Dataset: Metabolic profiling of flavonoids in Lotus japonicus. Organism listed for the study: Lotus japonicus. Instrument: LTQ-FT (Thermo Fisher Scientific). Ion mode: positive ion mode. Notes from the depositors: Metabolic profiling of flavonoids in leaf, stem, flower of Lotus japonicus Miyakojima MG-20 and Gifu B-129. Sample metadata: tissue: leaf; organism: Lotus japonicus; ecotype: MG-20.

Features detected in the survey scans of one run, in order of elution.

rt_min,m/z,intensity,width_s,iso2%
34.93,250.2104,5.1e4,10,-
34.93,542.2107,4.9e4,8,-
34.93,831.1951,2.0e4,8,52
34.94,252.2179,9.6e4,20,-
34.96,556.2627,8.2e4,9,-
34.96,561.2182,5.9e4,10,-
34.96,521.2253,5.4e4,9,-
35.00,279.0872,2.6e4,5,-
35.02,305.1583,2.5e4,6,-
35.04,933.2719,6.7e4,8,16
35.04,655.2014,2.1e4,8,-
35.04,294.2601,1.6e4,12,-
35.05,279.0874,5.8e4,4,-
35.05,261.1319,3.1e4,13,-
35.07,250.2103,4.8e4,5,-
35.08,376.0341,2.6e4,19,-
35.08,305.1583,2.5e4,25,-
35.08,646.1015,2.1e4,18,-
35.10,763.2101,5.8e4,8,-
35.10,464.1173,3.9e4,18,-
35.10,612.1632,3.6e4,16,-
35.10,453.1775,1.9e4,7,-
35.10,476.1008,1.6e4,8,-
35.10,370.6153,1.6e4,8,-
35.10,370.6171,1.5e4,5,-
35.11,336.5851,2.1e4,9,-
35.11,538.1364,1.8e4,6,-
35.11,402.0356,1.8e4,23,-
35.11,328.0550,1.7e4,10,-
35.13,250.2104,5.0e4,21,-
35.13,271.1854,2.0e4,28,-
35.13,760.2096,1.5e4,13,-
35.14,284.2079,3.7e4,17,-
35.16,316.0717,4.1e4,13,-
35.16,405.0176,2.3e4,23,-
35.17,297.0931,1.6e4,6,-
35.19,1003.3364,2.7e4,11,-
35.21,695.1491,9.6e4,10,-
35.21,324.0579,1.5e4,19,-
35.22,314.1246,4.2e4,7,-
35.22,647.1097,2.6e4,18,-
35.22,300.2029,2.3e4,16,-
35.22,382.0894,1.6e4,21,-
35.24,319.0802,4.6e4,20,-
35.24,951.1963,2.3e4,16,-
35.25,350.1460,8.2e4,10,-
35.25,372.1281,2.1e4,9,-
35.27,615.1717,9.3e4,11,-
35.27,905.3763,5.0e4,19,-
35.27,314.1247,4.7e4,7,-
35.27,610.2161,4.1e4,11,28
35.27,637.1543,3.4e4,19,-
35.27,958.4666,2.4e4,18,-
35.27,659.0991,2.3e4,15,-
35.28,655.1036,7.3e4,18,53
35.28,400.0387,3.6e4,23,-
35.28,587.1403,2.4e4,8,-
35.28,316.5733,1.6e4,8,-
35.30,631.1369,1.7e4,18,-
35.31,321.1458,6.1e4,6,-
35.31,617.2374,2.5e4,7,-
35.39,621.1821,1.8e4,7,-
35.41,252.2179,8.8e4,19,-
35.43,829.3552,2.6e4,9,-
35.44,395.1929,4.2e4,10,-
35.45,252.2179,8.4e4,6,-
35.45,271.1854,2.4e4,12,-
35.45,575.1791,2.0e4,11,-
35.45,585.2421,1.8e4,8,-
35.47,378.0311,2.4e4,53,-
35.49,261.1319,3.2e4,18,-
35.50,250.2104,4.9e4,6,-
35.52,284.2080,3.5e4,7,-
35.53,503.1937,8.6e4,9,-
35.53,538.2311,2.3e4,8,-
35.53,543.1865,1.5e4,8,-
35.55,380.5752,4.2e4,8,-
35.56,640.2272,3.0e4,12,-
35.56,700.1436,2.5e4,7,-
35.56,1127.3444,1.8e4,12,-
35.58,340.5851,6.5e4,8,-
35.58,250.2104,5.7e4,35,-
35.58,340.5873,5.3e4,7,-
35.58,605.1899,5.0e4,11,-
35.58,645.1831,2.8e4,9,-
35.58,743.0842,2.7e4,8,55
35.58,1071.0476,2.4e4,9,-
35.58,340.5817,2.3e4,9,-
35.58,341.0877,1.9e4,8,-
35.59,252.2180,9.0e4,8,-
35.59,261.1319,3.2e4,22,-
35.59,670.2382,1.5e4,12,-
35.61,374.1462,9.9e4,10,-
35.61,272.1924,7.0e4,10,-
35.61,509.1825,3.8e4,9,-
35.61,635.2008,2.5e4,10,-
35.63,379.1016,6.3e4,11,-
35.63,339.1089,2.7e4,9,-
35.64,271.1853,2.4e4,7,-
35.66,284.2079,3.1e4,6,-
35.66,460.0602,2.4e4,11,-
35.66,462.0573,1.7e4,10,-
35.66,609.2692,1.6e4,30,-
35.67,1153.2816,2.1e4,6,-
35.67,412.2195,1.6e4,10,-
35.67,577.1580,1.5e4,11,-
35.69,395.1929,5.0e4,9,-
35.69,825.2859,1.6e4,12,-
35.72,295.2685,7.2e4,20,-
35.72,540.6149,2.7e4,56,-
35.73,321.1093,6.7e4,4,-
35.73,447.1306,2.0e4,8,-
35.75,1125.6931,3.0e4,84,-
35.78,252.2179,9.1e4,15,-
35.78,497.2017,5.5e4,9,-
35.80,457.2089,1.0e5,8,-
35.80,475.2196,8.0e4,9,-
35.80,492.2462,7.8e4,9,-
35.80,284.2079,3.5e4,18,-
35.83,609.2689,1.7e4,9,-
35.85,328.2344,2.9e4,87,-
35.86,343.0915,3.7e4,11,-
35.86,338.1361,2.3e4,11,-
35.86,943.3518,2.0e4,17,-
35.91,272.1924,7.1e4,16,-
35.91,295.2684,6.9e4,6,-
35.91,308.1175,1.6e4,7,-
35.92,540.9494,2.1e4,31,-
35.94,849.2471,4.1e4,13,-
35.94,267.2370,3.4e4,7,-
35.94,271.1854,2.3e4,31,-
35.95,261.1318,2.7e4,6,-
36.00,357.1194,1.0e5,5,-
36.00,294.2611,2.0e4,10,-
36.03,295.2685,7.0e4,34,-
36.05,272.1924,6.4e4,11,-
36.05,284.2078,3.2e4,6,-
36.05,358.1228,2.0e4,9,-
36.07,761.2571,2.4e4,9,-
36.07,589.1582,2.2e4,14,-
36.08,1127.3429,4.4e4,11,27
36.10,322.2965,1.5e4,42,-
36.11,252.0876,4.1e4,6,-
36.11,565.1579,2.5e4,9,-
36.11,609.2689,1.5e4,14,-
36.12,327.1083,3.9e4,4,-
36.16,639.2066,3.7e4,8,-
36.16,624.1953,1.9e4,13,-
36.16,1118.7311,1.8e4,83,-
36.17,328.1122,5.6e4,4,-
36.17,284.2079,4.1e4,9,-
36.19,1124.6900,7.9e4,114,-
36.22,297.0981,4.3e4,5,-
36.22,430.0497,1.8e4,17,-
36.23,585.2423,2.1e4,8,-
36.23,435.0285,1.7e4,16,-
36.25,250.2104,5.1e4,9,-
36.26,349.0910,6.9e4,13,-
36.26,646.1867,4.8e4,12,-
36.26,801.3237,2.2e4,10,-
36.26,300.2029,2.1e4,64,-
36.26,420.1379,1.8e4,7,-
36.28,935.3883,6.7e4,15,17
36.28,685.1148,5.0e4,16,-
36.28,715.1260,3.2e4,12,-
36.28,610.2165,3.0e4,19,-
36.28,305.1584,2.8e4,26,-
36.28,642.6764,2.8e4,13,-
36.28,805.7286,2.5e4,9,-
36.28,746.2412,2.1e4,7,-
36.28,820.2320,2.1e4,9,-
36.28,520.2781,2.0e4,9,-
36.28,509.1339,1.9e4,12,-
36.28,863.2385,1.7e4,8,-
36.28,717.1225,1.7e4,11,-
36.29,793.2950,8.7e4,11,-
36.29,344.1356,7.8e4,11,-
36.29,966.4626,7.1e4,8,-
36.29,971.4176,7.1e4,7,-
36.29,788.3396,6.0e4,8,-
36.29,457.2092,5.4e4,11,-
36.29,309.0983,5.2e4,6,-
36.29,376.0341,3.0e4,59,96
36.29,894.2890,2.1e4,8,-
36.29,672.1849,1.8e4,8,-
36.29,719.2960,1.7e4,8,-
36.31,314.1248,8.8e4,13,-
36.31,675.1941,8.6e4,10,-
36.31,818.3507,6.2e4,9,-
36.31,640.2279,5.0e4,10,-
36.31,494.1283,4.3e4,12,-
36.31,731.2362,3.7e4,8,-
36.31,697.1767,2.5e4,11,-
36.31,568.1843,2.2e4,11,-
36.31,689.1103,2.0e4,15,-
36.33,250.2105,4.9e4,6,-
36.33,657.1803,4.0e4,10,-
36.33,805.2268,2.8e4,10,-
36.33,670.2387,2.5e4,7,-
36.33,879.2834,2.3e4,9,-
